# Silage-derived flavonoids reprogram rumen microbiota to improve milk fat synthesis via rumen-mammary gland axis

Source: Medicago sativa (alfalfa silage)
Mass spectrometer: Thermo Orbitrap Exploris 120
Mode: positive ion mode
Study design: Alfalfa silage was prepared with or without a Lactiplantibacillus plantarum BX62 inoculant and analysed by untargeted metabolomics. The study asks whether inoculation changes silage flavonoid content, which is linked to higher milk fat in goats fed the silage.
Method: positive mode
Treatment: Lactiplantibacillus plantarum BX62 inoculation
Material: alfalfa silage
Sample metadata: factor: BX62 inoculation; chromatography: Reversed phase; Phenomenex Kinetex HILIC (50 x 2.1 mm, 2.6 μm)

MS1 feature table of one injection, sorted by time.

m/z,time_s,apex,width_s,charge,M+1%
665.2819,193,2.9e6,6,1,37
637.2259,193,2.5e6,4,1,32
369.1180,193,2.3e6,3,-,-
471.1628,193,2.3e6,3,1,25
178.0829,193,1.9e6,3,-,-
835.3136,193,1.8e6,7,1,46
561.1009,193,1.7e6,3,-,-
540.1715,194,7.0e6,3,1,20
266.1072,194,3.2e6,3,-,-
414.2851,194,3.0e6,5,1,26
282.1487,194,3.0e6,3,-,-
297.1673,194,3.0e6,5,-,-
299.1832,194,2.4e6,5,-,-
623.1612,194,2.0e6,3,-,-
606.3178,194,1.7e6,4,1,43
366.2137,194,1.6e6,3,-,-
351.1077,194,1.6e6,4,-,-
217.9898,194,1.4e6,3,-,-
257.1747,194,1.3e6,5,-,-
245.1382,194,3.3e6,3,-,-
397.2562,194,2.9e6,17,1,26
348.2029,194,2.6e6,4,-,-
259.0163,194,2.2e6,3,-,-
325.1069,194,1.9e6,4,-,-
392.2287,194,1.3e6,7,-,-
408.2241,195,5.0e6,4,1,23
799.1718,195,4.6e6,6,1,42
348.1839,195,4.2e6,5,1,19
343.1176,195,3.7e6,4,1,17
303.2318,195,2.2e6,8,1,18
204.1242,195,2.1e6,3,-,-
232.1365,195,7.6e6,3,1,17
833.2993,195,5.5e6,5,1,44
233.1207,195,5.0e6,3,-,-
417.1545,195,4.8e6,7,1,21
462.2865,195,4.4e6,5,1,29
271.0600,195,3.5e6,3,1,17
376.1979,195,2.5e6,5,1,20
272.1289,195,2.2e6,3,-,-
351.2027,195,1.7e6,3,-,-
615.1326,195,8.5e6,3,1,30
314.1386,195,2.8e6,3,-,-
594.3675,195,1.7e6,3,1,33
281.1360,195,1.6e6,5,-,-
565.2072,195,1.5e6,4,1,41
360.2023,195,1.4e6,5,-,-
464.2747,195,1.3e6,11,-,-
631.1063,195,1.3e6,3,-,-
342.2274,195,1.2e6,9,-,-
371.1488,196,4.7e6,4,1,25
583.2178,196,3.5e6,4,1,37
605.1995,196,2.7e6,3,1,34
411.1914,196,1.8e6,3,1,28
310.1647,196,3.3e6,3,-,-
446.2760,196,2.4e6,12,-,-
265.1044,196,2.0e6,3,-,-
179.0701,196,1.7e6,5,-,-
357.1330,197,3.2e6,9,-,-
341.1938,197,3.2e6,4,-,-
440.3008,197,1.9e6,5,1,32
278.1610,197,1.9e6,3,-,-
219.1014,197,5.1e6,4,1,16
536.2647,197,2.9e6,3,1,29
677.2821,197,2.1e6,4,1,37
533.3588,197,1.9e6,8,1,38
469.1474,197,1.8e6,3,1,28
85.0759,197,6.8e6,2,-,-
383.2040,197,6.4e6,13,1,20
663.2665,197,6.4e6,5,1,38
448.2114,197,3.0e6,3,1,22
251.1254,197,2.8e6,5,-,-
380.2292,197,2.3e6,3,-,-
319.1286,197,2.1e6,3,-,-
519.2022,197,1.7e6,4,-,-
561.1225,197,1.4e6,3,-,-
520.2039,197,1.4e6,3,-,-
237.1096,197,1.3e6,3,-,-
280.1538,197,1.3e6,3,-,-
161.1323,198,2.1e6,3,-,-
291.1201,198,1.5e6,3,-,-
354.1911,198,7.6e6,3,1,22
376.1729,198,3.9e6,3,1,21
992.4149,198,2.2e6,3,1,58
344.2076,198,2.2e6,3,-,-
359.1962,198,2.1e6,4,-,-
548.2644,198,1.3e6,3,-,-
355.1539,198,6.5e6,3,1,23
269.1358,198,5.6e6,3,1,13
428.3008,198,4.1e6,5,1,25
456.3324,198,3.3e6,5,1,29
229.1433,198,2.8e6,3,-,-
328.2481,198,2.5e6,7,1,22
137.0959,198,1.6e6,6,-,-
317.1020,198,1.3e6,3,-,-
227.1277,199,8.8e6,3,1,12
301.1181,199,6.5e6,3,1,18
283.0941,199,5.5e6,3,1,14
303.0498,199,5.5e6,3,1,14
209.1171,199,3.6e6,3,-,-
313.1621,199,3.4e6,5,-,-
